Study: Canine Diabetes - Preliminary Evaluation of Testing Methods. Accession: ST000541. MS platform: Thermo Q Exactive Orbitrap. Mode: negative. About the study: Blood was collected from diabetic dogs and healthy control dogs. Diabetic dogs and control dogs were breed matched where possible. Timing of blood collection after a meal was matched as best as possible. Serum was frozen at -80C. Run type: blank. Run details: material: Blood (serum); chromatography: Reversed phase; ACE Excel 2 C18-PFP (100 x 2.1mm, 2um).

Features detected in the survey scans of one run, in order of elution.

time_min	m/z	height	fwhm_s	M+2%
0.63	856.820	1.6e5	2	-
0.63	468.883	1.5e5	2	-
0.63	292.951	1.3e5	3	-
0.63	424.894	1.3e5	2	-
0.63	854.826	1.1e5	2	-
0.63	760.853	1.0e5	1	-
0.63	558.882	9.4e4	2	-
0.63	618.863	8.1e4	1	-
0.63	583.860	7.3e4	1	-
0.63	602.842	7.2e4	2	-
0.63	550.872	5.4e4	2	-
0.63	722.358	5.1e4	2	-
0.63	549.865	4.4e4	2	-
0.63	225.967	4.2e4	2	-
0.63	548.861	4.0e4	2	-
0.63	624.824	3.8e4	1	-
0.63	858.336	3.8e4	2	-
0.63	777.855	3.5e4	1	-
0.63	481.878	3.3e4	2	-
0.63	586.376	3.3e4	2	-
0.63	620.371	3.3e4	1	-
0.64	402.911	2.3e5	2	-
0.64	687.864	1.6e5	2	-
0.64	721.857	1.6e5	2	-
0.64	688.863	1.5e5	2	-
0.64	378.888	1.2e5	2	-
0.64	619.869	1.2e5	2	-
0.64	336.941	7.4e4	2	-
0.64	140.981	7.4e4	2	-
0.64	656.379	6.7e4	2	-
0.64	756.356	5.3e4	1	-
0.64	859.333	5.1e4	1	-
0.64	515.869	4.9e4	2	-
0.64	655.371	4.1e4	1	-
0.64	990.792	4.1e4	2	-
0.64	223.979	3.6e4	2	-
0.64	274.940	3.5e4	2	-
0.64	736.802	3.4e4	2	-
0.64	142.996	3.3e4	2	-
0.64	789.847	1.9e5	2	-
0.64	756.852	1.5e5	2	-
0.64	891.829	1.0e5	2	-
0.64	582.847	9.9e4	2	-
0.64	623.393	6.9e4	1	-
0.64	790.347	6.8e4	2	-
0.64	757.353	6.2e4	1	-
0.64	670.855	6.1e4	1	-
0.64	84.009	5.9e4	1	-
0.64	723.360	4.8e4	1	-
0.64	993.803	4.5e4	1	-
0.64	616.844	4.4e4	1	-
0.64	688.365	3.7e4	2	-
0.64	195.986	3.6e4	2	-
0.64	691.380	2.9e5	2	-
0.64	621.883	1.8e5	2	-
0.64	620.875	1.7e5	2	-
0.64	857.834	1.4e5	2	-
0.64	994.808	1.2e5	2	-
0.64	690.373	9.6e4	1	-
0.64	551.881	8.4e4	2	-
0.64	951.494	7.4e4	1	-
0.64	962.322	7.0e4	1	-
0.64	479.863	5.3e4	2	-
0.64	892.329	5.1e4	1	-
0.64	804.813	4.5e4	2	-
0.64	779.860	4.1e4	1	-
0.64	248.545	3.3e4	1	-
0.65	825.846	3.0e5	2	-
0.65	622.891	2.9e5	2	-
0.65	963.330	2.5e5	1	-
0.65	893.834	2.0e5	2	-
0.65	755.854	1.6e5	2	-
0.65	514.862	1.5e5	2	-
0.65	826.349	1.4e5	1	-
0.65	758.361	1.3e5	1	-
0.65	925.822	1.3e5	2	-
0.65	961.820	1.3e5	1	-
0.65	247.949	1.1e5	3	-
0.65	928.329	1.0e5	1	-
0.65	155.991	9.4e4	3	-
0.65	974.157	9.2e4	1	-
0.65	445.868	7.5e4	2	-
0.65	692.841	7.1e4	2	-
0.65	974.492	6.7e4	1	-
0.65	825.341	5.2e4	1	-
0.65	291.938	4.8e4	2	-
0.65	151.996	4.5e4	2	-
0.65	929.336	2.7e5	1	-
0.65	657.387	2.2e5	1	-
0.65	724.366	1.3e5	1	-
0.65	860.341	1.1e5	1	-
0.65	997.321	8.5e4	1	-
0.65	959.816	7.6e4	2	-
0.65	383.924	7.3e4	2	-
0.65	96.960	1.6e5	1	-
0.65	254.917	1.6e5	1	-
0.65	113.981	1.4e5	2	-
0.65	164.947	1.1e5	1	-
0.65	390.891	1.0e5	1	-
0.65	186.930	1.0e5	1	-
0.65	922.807	9.4e4	2	-
0.65	322.904	8.6e4	1	-
0.67	418.799	1.8e5	1	-
0.67	132.868	2.7e5	1	-
0.67	660.661	2.7e5	1	-
0.67	714.628	2.6e5	1	-
0.67	619.657	2.0e5	1	-
0.67	832.540	1.8e5	1	-
0.67	834.539	1.3e5	1	-
0.67	164.927	1.2e5	2	-
0.67	704.598	2.8e5	1	-
0.67	614.643	2.4e5	1	-
0.67	613.645	2.3e5	1	-
0.67	615.641	2.2e5	1	-
0.67	764.554	2.1e5	2	-
0.67	134.865	2.1e5	1	-
0.67	677.616	2.0e5	1	-
0.67	672.601	1.9e5	2	-
0.67	826.507	1.8e5	2	-
0.67	702.576	1.8e5	1	-
0.67	618.658	1.7e5	1	-
0.67	671.604	1.7e5	1	-
0.67	555.685	1.6e5	1	-
0.67	620.655	1.5e5	1	-
0.67	882.469	1.4e5	2	-
0.67	762.550	1.3e5	1	-
0.67	154.898	1.0e5	1	-
0.68	610.626	3.0e5	2	-
0.68	224.865	2.8e5	3	-
0.68	609.629	2.7e5	2	-
0.68	608.630	2.7e5	2	-
0.68	673.600	2.2e5	1	-
0.68	643.623	2.2e5	1	-
0.68	526.682	1.9e5	2	-
0.68	551.670	1.9e5	1	-
0.68	701.580	1.8e5	2	-
0.68	753.516	1.6e5	2	-
0.68	544.660	1.6e5	2	-
0.68	759.536	1.5e5	2	-
0.68	547.653	1.5e5	2	-
0.68	158.979	1.4e5	1	-
0.68	766.550	1.4e5	1	-
0.68	729.557	1.2e5	1	-
0.68	934.401	1.2e5	2	-
0.68	667.588	2.9e5	2	-
0.68	754.525	2.4e5	2	-
0.68	468.725	2.0e5	2	-
0.68	666.587	1.8e5	2	-
0.68	870.436	1.8e5	2	-
0.68	612.647	1.8e5	1	-
0.68	930.393	1.7e5	2	-
0.68	93.021	1.7e5	1	-
0.68	731.557	1.7e5	1	-
0.68	549.674	1.6e5	2	-
0.68	781.488	1.5e5	2	-
0.68	719.519	1.5e5	2	-
0.68	780.487	1.4e5	2	-
0.68	487.698	1.3e5	2	-
0.68	761.536	1.1e5	1	-
0.68	728.545	1.1e5	2	-
0.68	554.687	1.0e5	1	-
0.68	645.620	9.0e4	1	-
0.68	517.676	2.9e5	2	-
0.68	751.508	2.9e5	2	-
0.68	750.507	2.8e5	2	-
0.68	606.610	2.6e5	2	-
0.68	642.601	2.5e5	2	-
0.68	926.379	2.1e5	2	-
0.68	874.439	1.8e5	1	-
0.68	284.821	1.6e5	2	-
0.68	550.671	1.6e5	2	-
0.68	515.680	1.5e5	2	-
0.68	848.471	1.4e5	1	-
0.68	607.628	1.2e5	2	-
0.68	486.700	1.2e5	1	-
0.68	845.460	1.2e5	1	-
0.68	896.401	1.2e5	1	-
0.69	635.589	2.9e5	2	-
0.69	567.601	2.7e5	2	-
0.69	541.641	2.6e5	2	-
0.69	838.444	2.6e5	2	72
0.69	482.684	2.4e5	2	-
0.69	721.529	2.3e5	2	-
0.69	545.658	2.3e5	2	-
0.69	695.564	2.3e5	2	-
0.69	342.779	2.2e5	2	-
0.69	576.611	2.2e5	2	-
0.69	577.631	2.1e5	2	-
0.69	837.443	2.1e5	2	-
0.69	833.429	2.1e5	2	-
0.69	927.381	2.0e5	2	-
0.69	809.464	2.0e5	2	-
0.69	477.670	1.9e5	2	-
0.69	923.370	1.9e5	1	-
0.69	726.545	1.9e5	2	-
0.69	720.528	1.9e5	2	-
0.69	980.325	1.7e5	2	-
0.69	982.326	1.6e5	1	-
0.69	725.543	1.6e5	2	-
0.69	484.680	1.5e5	2	-
